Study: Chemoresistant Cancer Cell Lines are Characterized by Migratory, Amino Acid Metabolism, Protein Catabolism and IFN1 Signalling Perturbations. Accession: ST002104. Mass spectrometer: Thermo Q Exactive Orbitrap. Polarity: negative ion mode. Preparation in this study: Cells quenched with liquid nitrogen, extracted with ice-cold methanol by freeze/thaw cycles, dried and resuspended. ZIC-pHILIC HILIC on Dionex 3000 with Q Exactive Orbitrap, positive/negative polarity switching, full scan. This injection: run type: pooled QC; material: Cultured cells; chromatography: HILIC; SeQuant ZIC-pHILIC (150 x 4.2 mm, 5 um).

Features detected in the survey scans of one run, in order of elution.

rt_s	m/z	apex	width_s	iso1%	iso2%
855	441.8627	9.5e5	28	-	-
855	254.0253	7.3e5	20	-	-
855	844.7236	6.1e5	18	-	-
855	493.8674	5.7e5	23	-	-
855	134.9728	5.1e5	48	-	-
855	391.4201	4.8e5	12	-	-
855	822.7471	4.5e5	8	-	-
855	931.6907	4.4e5	19	-	-
855	798.7950	4.0e5	9	-	-
856	230.9357	1.6e6	41	-	-
856	296.9061	1.3e6	29	-	-
856	507.8343	1.1e6	30	-	-
856	164.9640	8.5e5	31	-	-
856	780.7587	6.1e5	10	-	-
856	150.9622	5.6e5	23	-	-
856	192.0255	5.0e5	7	-	-
856	100.9747	4.0e5	15	-	-
856	229.7905	3.9e5	11	-	-
857	230.7657	3.6e6	10	-	-
857	590.8133	2.7e6	28	-	-
857	236.7585	1.8e6	10	-	-
857	696.7769	9.1e5	22	-	-
857	614.8001	8.0e5	24	-	-
857	228.9076	7.2e5	11	-	-
857	468.9170	5.9e5	11	-	-
857	716.7864	4.9e5	18	-	-
857	89.0213	4.4e5	29	-	-
857	499.9180	4.1e5	14	-	-
857	221.8114	3.9e5	10	-	-
858	504.8556	1.0e6	33	-	-
858	886.7242	7.6e5	16	-	-
858	693.7902	6.7e5	12	-	-
858	415.9354	5.2e5	7	-	-
858	552.8985	4.6e5	8	-	-
858	802.7407	1.5e6	16	-	-
858	652.7858	1.5e6	14	-	-
858	521.8988	8.7e5	9	-	-
858	379.8885	6.9e5	26	-	-
858	574.8809	6.3e5	9	-	-
858	168.9727	5.8e5	36	-	-
858	407.9065	4.4e5	8	-	-
859	616.8714	7.9e5	6	-	-
859	418.9012	7.1e5	17	-	-
859	188.9215	6.8e5	43	-	-
859	314.9172	6.2e5	20	-	-
859	134.8461	6.0e5	15	-	-
859	413.4180	5.7e5	8	-	-
859	435.4007	5.4e5	14	-	-
859	992.6845	5.1e5	8	-	-
859	395.9250	4.8e5	9	-	-
859	403.9897	4.6e5	8	-	-
859	455.4099	4.2e5	9	-	-
859	272.9058	3.9e5	24	-	-
860	214.0442	2.7e6	11	-	-
860	190.9546	1.2e6	24	-	-
860	659.8798	1.0e6	9	-	-
860	479.9072	9.0e5	11	-	-
860	382.4193	7.8e5	7	-	-
860	334.9183	6.7e5	14	-	-
860	270.9422	6.0e5	14	-	-
860	216.9703	5.3e5	25	-	-
860	362.8946	5.3e5	44	-	-
860	569.9404	5.3e5	8	-	-
860	448.9087	4.6e5	12	-	-
860	510.9080	4.5e5	13	-	-
860	366.9045	4.3e5	8	-	-
861	381.9835	2.7e6	10	-	-
861	363.9730	2.6e6	11	-	-
861	469.9363	2.3e6	10	-	-
861	553.9172	2.2e6	11	-	-
861	341.9918	2.0e6	10	-	-
861	531.9358	1.7e6	11	-	-
861	437.9160	1.2e6	10	-	-
861	527.9484	8.9e5	9	-	-
861	134.8824	8.4e5	14	-	-
861	210.0378	7.5e5	11	-	-
861	132.8831	7.5e5	13	-	-
861	134.8512	7.2e5	14	-	-
861	396.9142	7.0e5	9	-	-
861	509.9522	6.7e5	14	-	-
861	426.9255	6.0e5	11	-	-
861	173.0063	5.6e5	20	-	-
861	637.8973	5.6e5	12	-	-
861	758.7523	5.6e5	18	-	-
862	447.9545	3.7e6	10	12	-
862	474.9662	1.6e6	14	-	-
862	403.9645	1.6e6	11	-	-
862	320.0083	1.3e6	10	-	-
862	324.9138	1.2e6	9	-	-
862	134.8758	1.0e6	14	-	-
862	509.9558	9.6e5	8	-	-
862	87.0086	8.4e5	21	-	-
862	310.9346	8.0e5	18	-	-
862	485.9570	7.2e5	8	-	-
862	406.9171	7.1e5	14	-	-
862	593.9094	7.0e5	10	-	-
862	258.9420	7.0e5	15	-	-
862	398.8879	6.9e5	16	-	-
862	482.8703	6.7e5	16	-	-
862	575.8996	6.4e5	11	-	-
862	615.9170	5.9e5	10	-	-
862	111.0061	5.1e5	14	-	-
862	611.9278	4.7e5	6	-	-
862	647.8728	4.6e5	10	-	-
862	438.9066	4.6e5	8	-	-
862	152.9778	4.1e5	16	-	-
862	248.9599	4.0e5	11	-	-
862	1004.7860	4.0e5	5	-	-
862	202.0415	3.9e5	14	-	-
862	871.8097	3.9e5	6	-	-
862	765.8432	3.9e5	8	-	-
863	236.0261	2.2e6	11	-	-
863	352.9450	1.5e6	14	-	-
863	425.9724	1.4e6	11	-	-
863	256.9262	1.1e6	17	-	-
863	332.1072	7.9e5	8	-	-
863	588.8354	7.2e5	18	-	-
863	438.0710	4.2e5	5	-	-
864	376.9059	2.2e6	14	-	-
864	414.9447	2.0e6	14	-	-
864	224.9988	1.6e6	15	-	-
864	307.0019	1.5e6	18	-	-
864	292.9238	1.4e6	17	-	-
864	310.1268	1.1e6	10	-	-
864	332.9162	1.1e6	16	-	-
864	212.0650	9.3e5	8	-	-
864	498.9271	8.8e5	13	-	-
864	430.8777	8.6e5	14	-	-
864	205.0090	8.4e5	15	-	-
864	470.8702	8.2e5	13	-	-
864	300.9526	8.0e5	18	-	-
864	412.9657	7.7e5	13	-	-
864	664.9129	6.6e5	10	-	-
864	219.0481	6.2e5	19	-	-
864	354.0887	6.1e5	10	-	-
864	686.8943	6.0e5	9	-	-
864	421.9306	5.8e5	8	-	-
864	360.1225	5.8e5	15	-	-
864	288.9912	5.5e5	13	-	-
864	520.9091	5.5e5	12	-	-
864	267.0095	5.5e5	14	-	-
864	455.9467	4.6e5	11	-	-
865	143.0348	3.3e6	16	-	-
865	131.0348	2.1e6	16	-	-
865	290.9449	2.0e6	14	-	-
865	218.9495	1.7e6	15	-	-
865	390.9841	1.3e6	18	-	-
865	558.9481	1.1e6	16	-	-
865	496.9476	1.1e6	12	-	-
865	328.9839	1.0e6	13	-	-
865	194.9883	8.4e5	19	-	-
865	369.0020	7.8e5	11	-	-
865	399.9481	5.7e5	6	-	-
865	602.9115	5.2e5	9	-	-
865	642.9302	5.0e5	11	-	-
865	294.0683	5.0e5	8	-	-
865	114.0275	4.8e5	13	-	-
865	125.0243	4.6e5	10	-	-
865	286.9370	4.3e5	9	-	-
865	748.8947	4.0e5	7	-	-
866	92.9276	3.3e6	4	-	-
866	245.0275	3.0e6	14	-	-
866	142.9960	2.3e6	16	-	-
866	330.9631	2.2e6	14	-	-
866	125.9932	1.8e6	14	-	-
866	354.9240	1.4e6	15	-	-
866	223.0196	1.3e6	18	-	-
866	127.0012	1.1e6	14	-	-
866	206.9882	1.0e6	17	-	-
866	436.9269	9.7e5	14	-	-
866	99.0061	6.0e5	23	-	-
866	134.8861	5.5e5	9	-	-
866	458.9097	5.0e5	14	-	-
866	442.8918	4.9e5	20	-	-
866	254.9972	4.2e5	9	-	-
867	210.0024	1.4e6	10	-	-
867	149.0452	1.4e6	19	-	-
867	203.0170	1.4e6	16	-	-
867	263.0382	1.4e6	15	-	-
867	285.0202	1.1e6	16	-	-
867	268.9630	9.1e5	12	-	-
867	580.9301	9.0e5	13	-	-
867	249.9947	7.5e5	8	-	-
867	245.0015	6.8e5	10	-	-
867	269.0877	6.0e5	14	-	-
867	308.9814	5.4e5	15	-	-
867	293.9848	5.4e5	9	-	-
867	321.0800	5.4e5	5	-	-
867	542.8915	5.2e5	17	-	-
867	211.9995	5.1e5	7	-	-
867	266.9838	4.8e5	16	-	-
867	234.0468	4.7e5	5	-	-
867	355.9591	4.5e5	6	-	-
867	564.8735	4.4e5	10	-	-
867	149.0330	4.3e5	8	-	-
867	188.0205	1.9e6	11	-	-
867	381.1004	1.2e6	12	-	-
867	315.9666	1.1e6	9	-	-
867	246.9809	8.8e5	14	-	-
867	190.0176	8.6e5	7	-	-
